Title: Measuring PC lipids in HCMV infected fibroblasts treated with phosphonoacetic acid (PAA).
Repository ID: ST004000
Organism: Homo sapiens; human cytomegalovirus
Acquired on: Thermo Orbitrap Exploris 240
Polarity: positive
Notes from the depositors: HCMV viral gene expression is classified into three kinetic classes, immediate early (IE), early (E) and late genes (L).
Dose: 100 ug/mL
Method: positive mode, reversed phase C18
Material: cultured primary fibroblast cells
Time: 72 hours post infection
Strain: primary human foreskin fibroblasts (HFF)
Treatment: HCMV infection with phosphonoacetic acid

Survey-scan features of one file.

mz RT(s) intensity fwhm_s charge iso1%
596.6085 1179 1.1e5 19 - -
907.2598 1179 9.4e4 42 - -
438.3785 1181 7.5e4 32 - -
362.9262 1181 6.8e4 11 - -
590.4331 1182 2.3e5 202 - -
712.4859 1182 7.9e4 8 - -
702.8638 1182 7.8e4 7 - -
224.0870 1183 7.3e4 13 - -
515.8910 1183 6.4e4 27 - -
533.4393 1184 9.4e4 14 - -
530.4202 1184 9.1e4 40 - -
610.6240 1184 7.3e4 13 - -
462.3577 1184 6.8e4 13 - -
300.0722 1185 6.9e4 8 - -
724.5334 1186 8.7e4 16 - -
677.3892 1186 7.1e4 6 - -
680.7027 1186 6.7e4 11 - -
200.2009 1187 6.4e5 547 - -
536.1650 1187 8.4e4 9 - -
205.0859 1187 6.5e4 13 - -
668.6932 1187 6.3e4 11 - -
575.1749 1187 9.8e4 13 - -
202.1801 1187 9.5e4 47 - -
561.4347 1187 6.8e4 10 - -
473.4393 1188 9.8e4 5 - -
762.2188 1188 6.7e4 5 - -
589.7595 1188 6.2e4 13 - -
453.3665 1189 8.3e4 5 - -
215.2199 1189 6.1e4 6 - -
547.4184 1190 9.8e4 44 - -
489.3129 1190 9.2e4 53 - -
394.3466 1190 6.2e4 5 - -
738.5493 1191 9.4e4 38 - -
467.3825 1191 8.8e4 17 - -
422.3264 1191 7.7e4 40 - -
779.5568 1191 7.7e4 19 - -
533.4031 1191 7.7e4 9 - -
238.1671 1191 7.5e4 7 - -
612.1820 1192 8.0e4 18 - -
236.1726 1193 6.8e4 21 - -
805.5498 1194 1.7e5 17 - -
778.5894 1194 1.0e5 47 - -
531.8526 1194 7.1e4 21 - -
476.3735 1195 6.9e4 26 - -
266.2227 1195 6.9e4 13 - -
304.2288 1196 8.1e4 38 - -
801.5693 1196 7.2e4 8 - -
544.1375 1196 7.2e4 10 - -
468.0050 1196 6.2e4 28 - -
213.2043 1197 7.5e4 33 - -
762.2183 1197 7.4e4 24 - -
312.3008 1198 7.1e4 5 - -
556.2545 1198 7.1e4 19 - -
423.3258 1199 1.1e5 15 - -
570.4575 1200 1.7e5 6 - -
223.1804 1200 7.1e4 9 - -
556.4414 1201 9.2e4 30 - -
575.1746 1201 8.8e4 10 - -
906.2601 1202 1.1e5 7 1 86
438.3785 1202 8.0e4 8 - -
614.5349 1202 7.0e4 17 - -
687.2014 1204 9.0e4 115 - -
236.1726 1204 6.6e4 21 - -
217.1070 1204 6.3e4 13 - -
544.1377 1204 6.2e4 14 - -
419.3156 1205 1.1e5 40 - -
533.4392 1205 1.0e5 41 - -
238.1671 1205 7.0e4 15 - -
462.3578 1205 6.5e4 7 - -
394.3465 1205 6.3e4 17 - -
705.4207 1206 8.9e4 13 - -
363.9440 1206 6.6e4 23 - -
600.4676 1206 6.3e4 13 - -
468.3889 1207 7.7e4 34 - -
589.1902 1207 6.5e4 13 - -
800.5952 1207 6.4e4 14 - -
641.8873 1207 6.0e4 9 - -
224.0868 1208 6.6e4 8 - -
209.1648 1209 7.7e4 20 - -
574.4465 1209 7.5e4 32 - -
298.2112 1210 7.9e4 45 - -
719.4362 1211 9.5e4 34 - -
533.4033 1212 8.5e4 7 - -
379.9164 1213 8.1e4 39 - -
707.4906 1214 6.6e4 6 - -
223.1804 1215 8.4e4 10 - -
479.8937 1215 6.1e4 16 - -
907.2595 1216 7.8e4 23 - -
733.4518 1216 7.4e4 13 - -
425.4464 1217 1.3e5 45 - -
559.4935 1217 9.9e4 42 - -
558.4514 1217 9.0e4 62 - -
304.2286 1217 8.8e4 13 - -
485.4674 1217 7.3e4 23 - -
266.2226 1217 6.5e4 10 - -
216.1958 1218 8.6e4 40 - -
362.9260 1218 6.8e4 33 - -
453.4779 1219 8.8e4 24 - -
908.2588 1219 7.3e4 40 - -
836.2382 1219 6.5e4 7 - -
